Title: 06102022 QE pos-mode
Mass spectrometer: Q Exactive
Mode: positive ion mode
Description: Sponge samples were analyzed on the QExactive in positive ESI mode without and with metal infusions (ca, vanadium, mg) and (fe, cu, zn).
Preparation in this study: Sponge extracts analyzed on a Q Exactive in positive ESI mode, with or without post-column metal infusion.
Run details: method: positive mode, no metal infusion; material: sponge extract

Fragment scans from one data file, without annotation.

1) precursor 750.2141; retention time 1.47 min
{128.008, 345}; {139.039, 301}; {178.050, 6723}; {206.046, 552}; {223.071, 481}; {224.056, 839}; {247.072, 529}; {263.066, 1604}; {265.082, 9999}; {293.077, 3759}; {295.059, 304}; {317.985, 429}; {328.081, 1252}; {415.115, 2401}; {460.135, 2450}; {468.129, 6367}; {492.651, 303}; {538.164, 317}; {555.161, 630}; {583.153, 395}; {610.166, 4062}; {750.215, 3415}.

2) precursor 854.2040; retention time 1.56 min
{103.951, 302}; {139.039, 356}; {168.066, 577}; {178.036, 355}; {178.050, 1709}; {237.976, 377}; {283.060, 992}; {300.987, 334}; {301.069, 501}; {314.065, 1076}; {316.080, 388}; {317.933, 479}; {342.066, 489}; {352.045, 391}; {387.082, 442}; {519.105, 793}; {564.125, 2981}; {652.370, 327}; {714.156, 9999}; {854.195, 972}.

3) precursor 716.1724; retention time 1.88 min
{166.050, 1039}; {178.050, 490}; {190.050, 301}; {233.055, 462}; {261.051, 987}; {308.054, 671}; {312.049, 411}; {314.065, 1144}; {316.082, 1881}; {318.028, 338}; {326.065, 988}; {341.076, 900}; {342.061, 431}; {352.045, 1429}; {369.073, 1460}; {424.078, 294}; {493.124, 286}; {536.131, 298}; {546.115, 359}; {564.125, 9999}; {688.171, 470}; {716.173, 3552}.

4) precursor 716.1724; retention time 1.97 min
{166.050, 855}; {178.050, 440}; {233.055, 364}; {236.055, 366}; {261.050, 1012}; {280.060, 326}; {289.071, 255}; {308.056, 654}; {312.050, 460}; {314.066, 944}; {316.082, 1961}; {326.066, 1299}; {341.077, 784}; {342.061, 766}; {352.045, 1351}; {369.072, 1432}; {424.079, 281}; {536.131, 433}; {546.115, 643}; {564.125, 9999}; {688.177, 564}; {716.173, 3786}.

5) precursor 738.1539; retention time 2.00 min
{178.049, 453}; {317.941, 485}; {329.698, 400}; {338.063, 1012}; {352.759, 424}; {391.054, 418}; {402.022, 770}; {418.067, 401}; {586.106, 9999}; {600.122, 627}; {605.875, 391}; {738.154, 5541}.

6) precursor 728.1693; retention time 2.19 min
{136.894, 339}; {139.850, 312}; {178.050, 671}; {200.032, 713}; {212.009, 867}; {317.962, 355}; {318.020, 410}; {318.061, 799}; {340.081, 2588}; {393.067, 915}; {421.063, 774}; {561.109, 377}; {588.124, 3144}; {728.170, 9999}.

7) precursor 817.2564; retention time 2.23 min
{178.050, 632}; {277.118, 1079}; {328.082, 471}; {330.097, 9999}; {429.165, 221}; {498.149, 386}; {650.199, 1092}.

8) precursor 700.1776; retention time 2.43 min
{91.889, 253}; {166.050, 889}; {178.050, 384}; {222.039, 248}; {236.055, 438}; {261.050, 664}; {308.055, 543}; {312.050, 348}; {314.067, 680}; {316.081, 1737}; {326.066, 1016}; {341.077, 500}; {342.062, 834}; {343.094, 275}; {352.044, 1180}; {355.092, 243}; {369.073, 1209}; {464.097, 297}; {520.133, 378}; {548.131, 9999}; {672.182, 577}; {700.178, 3867}.

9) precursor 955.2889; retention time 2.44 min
{167.905, 247}; {178.050, 7719}; {180.065, 292}; {206.045, 568}; {222.112, 361}; {275.102, 393}; {277.118, 9999}; {318.021, 456}; {318.059, 496}; {328.082, 1361}; {329.089, 364}; {427.149, 1878}; {468.129, 8759}; {498.152, 2162}; {534.795, 278}; {567.197, 882}; {595.184, 306}; {648.180, 1084}; {788.229, 816}; {815.237, 771}; {877.444, 327}; {955.282, 359}.

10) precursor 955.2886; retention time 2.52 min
{139.040, 266}; {168.065, 351}; {178.050, 7216}; {180.066, 259}; {206.045, 534}; {222.113, 308}; {275.103, 559}; {276.087, 234}; {277.118, 9999}; {283.059, 280}; {295.061, 310}; {328.082, 2179}; {329.089, 514}; {427.150, 1853}; {468.129, 9232}; {498.151, 2193}; {567.198, 1064}; {595.196, 245}; {648.182, 1044}; {788.230, 995}; {815.241, 642}; {955.286, 276}.

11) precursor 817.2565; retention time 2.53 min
{178.050, 906}; {277.118, 3315}; {328.081, 386}; {330.097, 9999}; {429.166, 225}; {498.151, 1498}; {650.199, 1185}.

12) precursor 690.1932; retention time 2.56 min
{178.050, 9999}; {318.097, 1031}; {371.088, 724}; {399.082, 1477}; {539.131, 438}.

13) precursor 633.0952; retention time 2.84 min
{127.033, 935}; {128.041, 609}; {141.048, 1249}; {152.047, 850}; {156.059, 554}; {163.039, 364}; {166.050, 358}; {168.077, 466}; {178.050, 3264}; {180.066, 1119}; {185.038, 1194}; {202.065, 9999}; {204.060, 421}; {209.974, 764}; {223.071, 904}; {224.079, 652}; {279.089, 795}; {360.005, 1454}; {387.018, 343}; {432.038, 1914}; {433.045, 376}; {633.095, 624}.

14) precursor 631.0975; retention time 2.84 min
{127.033, 1136}; {128.041, 636}; {141.049, 1365}; {152.047, 567}; {156.059, 431}; {163.039, 307}; {166.050, 245}; {168.078, 350}; {178.050, 2856}; {180.065, 915}; {185.038, 1136}; {200.049, 248}; {202.065, 9999}; {207.976, 803}; {223.071, 840}; {224.079, 400}; {279.089, 591}; {358.008, 1418}; {385.021, 365}; {430.040, 1603}; {431.048, 346}; {631.099, 569}.

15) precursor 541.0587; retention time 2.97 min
{85.040, 471}; {110.027, 606}; {143.073, 1243}; {158.084, 1207}; {186.079, 509}; {211.990, 886}; {223.989, 1648}; {224.985, 1826}; {237.002, 654}; {238.005, 211}; {239.000, 9672}; {249.968, 327}; {264.997, 614}; {266.995, 9999}; {282.023, 271}; {284.022, 5473}.

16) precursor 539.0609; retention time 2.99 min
{85.040, 435}; {110.027, 540}; {143.073, 1005}; {158.084, 1178}; {186.080, 435}; {209.992, 998}; {221.992, 1529}; {222.987, 1822}; {237.002, 9999}; {247.971, 399}; {264.997, 9892}; {282.024, 5600}.

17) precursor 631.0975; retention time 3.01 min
{127.033, 948}; {128.041, 710}; {141.049, 1484}; {152.047, 699}; {156.059, 631}; {163.039, 341}; {166.050, 300}; {168.077, 438}; {178.050, 2910}; {180.065, 1000}; {185.038, 1132}; {200.049, 360}; {202.065, 9999}; {207.976, 741}; {223.072, 1086}; {224.079, 477}; {279.089, 617}; {358.007, 1412}; {385.019, 445}; {430.040, 1932}; {431.049, 443}; {631.099, 540}.

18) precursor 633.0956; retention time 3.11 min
{127.033, 1206}; {128.041, 657}; {141.049, 1294}; {152.047, 674}; {156.059, 532}; {163.039, 337}; {166.050, 410}; {168.077, 384}; {178.050, 3464}; {180.065, 1017}; {185.039, 1284}; {202.065, 9999}; {204.060, 484}; {209.974, 854}; {223.071, 954}; {224.078, 568}; {279.090, 693}; {360.006, 1299}; {387.016, 402}; {432.038, 1825}; {433.046, 386}; {633.098, 563}.

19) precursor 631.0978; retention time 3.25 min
{127.033, 1193}; {128.041, 550}; {141.049, 1203}; {152.047, 682}; {156.059, 649}; {163.039, 321}; {166.050, 362}; {168.077, 410}; {170.093, 286}; {178.050, 2956}; {180.065, 1049}; {185.038, 1064}; {200.049, 310}; {202.065, 9999}; {207.976, 697}; {223.071, 704}; {224.080, 525}; {279.089, 509}; {358.007, 1177}; {385.019, 341}; {430.040, 1651}; {631.097, 615}.

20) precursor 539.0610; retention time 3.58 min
{85.040, 2534}; {92.016, 264}; {110.027, 2624}; {131.073, 222}; {139.040, 204}; {143.073, 993}; {158.084, 1333}; {169.053, 203}; {178.050, 366}; {186.080, 555}; {194.081, 365}; {207.976, 978}; {209.992, 929}; {221.992, 1789}; {222.987, 2209}; {237.002, 9999}; {247.971, 433}; {264.997, 9521}; {282.024, 5429}.

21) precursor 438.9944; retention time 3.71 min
{95.060, 1092}; {97.076, 393}; {109.076, 351}; {287.885, 212}; {300.014, 413}; {302.011, 297}; {315.037, 212}; {317.035, 302}; {342.926, 1584}; {395.953, 9999}; {438.996, 1601}.

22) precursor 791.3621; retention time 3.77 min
{83.061, 469}; {110.072, 9999}; {120.081, 482}; {152.082, 434}; {166.061, 648}; {179.093, 611}; {207.088, 438}; {212.119, 765}; {225.098, 2469}; {257.140, 2326}; {268.109, 617}; {285.135, 3620}; {324.146, 2231}; {336.146, 1681}; {354.158, 1131}; {372.167, 1167}; {400.161, 418}; {432.203, 809}; {509.227, 643}; {628.296, 1140}; {656.293, 1644}; {791.365, 1252}.

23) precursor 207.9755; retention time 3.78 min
{82.029, 92}; {84.960, 3425}; {89.060, 69}; {101.060, 106}; {102.970, 576}; {103.983, 70}; {120.981, 289}; {125.987, 945}; {129.057, 595}; {143.997, 1557}; {161.048, 86}; {162.008, 96}; {162.055, 151}; {163.040, 363}; {180.067, 122}; {190.050, 156}; {191.034, 135}; {207.976, 9999}.

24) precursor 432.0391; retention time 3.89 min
{131.073, 844}; {139.039, 460}; {143.073, 524}; {158.084, 4223}; {168.066, 923}; {169.052, 622}; {178.050, 1754}; {195.077, 1416}; {206.045, 1576}; {207.976, 8671}; {208.061, 1692}; {209.974, 438}; {209.991, 2479}; {220.061, 441}; {221.056, 815}; {221.992, 536}; {223.072, 557}; {237.002, 9999}; {247.971, 1459}; {291.089, 470}; {370.008, 459}; {387.035, 550}.

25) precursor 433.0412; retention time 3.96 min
{85.040, 1407}; {86.043, 217}; {158.084, 228}; {159.087, 257}; {168.077, 262}; {207.976, 662}; {208.979, 484}; {237.003, 619}; {238.006, 574}; {249.075, 536}; {250.083, 537}; {251.090, 684}; {266.081, 1378}; {267.086, 7299}; {268.093, 9999}; {348.006, 2016}; {349.009, 8461}.

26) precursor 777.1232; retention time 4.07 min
{168.065, 344}; {194.045, 2187}; {209.974, 457}; {221.056, 389}; {222.040, 2754}; {233.056, 508}; {239.001, 623}; {261.050, 1506}; {289.070, 282}; {299.055, 729}; {316.082, 799}; {327.050, 814}; {371.087, 9999}; {372.093, 362}; {373.099, 738}; {424.012, 3464}; {441.026, 311}; {442.022, 9330}; {470.017, 3474}; {582.074, 684}; {610.067, 696}; {637.075, 1492}.

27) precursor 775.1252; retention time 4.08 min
{168.066, 288}; {194.045, 1673}; {207.976, 309}; {221.056, 278}; {222.040, 2076}; {233.056, 360}; {237.003, 599}; {261.051, 1359}; {289.070, 284}; {299.055, 1059}; {316.082, 785}; {327.050, 802}; {371.087, 9999}; {373.103, 659}; {401.097, 328}; {422.013, 3606}; {440.024, 8183}; {468.019, 2917}; {580.074, 480}; {608.069, 676}; {635.076, 1310}; {775.126, 279}.

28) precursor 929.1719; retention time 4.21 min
{139.039, 488}; {168.066, 708}; {178.050, 9999}; {179.053, 316}; {208.061, 320}; {209.974, 608}; {223.072, 978}; {239.000, 396}; {255.065, 389}; {265.049, 592}; {278.995, 498}; {283.060, 1111}; {301.071, 2053}; {318.031, 285}; {328.082, 1428}; {444.036, 410}; {468.129, 7504}; {469.132, 500}; {470.134, 482}; {594.070, 1009}; {789.125, 3193}; {929.177, 894}.

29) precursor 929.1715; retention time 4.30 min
{139.039, 575}; {168.066, 421}; {178.050, 9999}; {179.054, 368}; {180.067, 492}; {206.046, 424}; {223.072, 651}; {239.000, 985}; {263.067, 426}; {295.060, 638}; {301.070, 350}; {328.082, 2695}; {329.089, 734}; {444.038, 4404}; {468.129, 8432}; {469.132, 528}; {470.135, 474}; {472.032, 990}; {523.134, 592}; {594.072, 808}; {639.092, 1817}; {789.123, 1793}.

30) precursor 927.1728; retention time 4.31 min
{139.039, 570}; {168.065, 441}; {178.050, 9999}; {180.066, 381}; {206.046, 401}; {223.071, 651}; {237.002, 853}; {263.067, 464}; {283.060, 341}; {295.061, 586}; {301.070, 341}; {313.071, 348}; {328.082, 2885}; {329.089, 621}; {432.037, 366}; {442.040, 4484}; {468.129, 8500}; {470.033, 1225}; {523.135, 399}; {592.071, 788}; {637.092, 1780}; {787.126, 1783}.
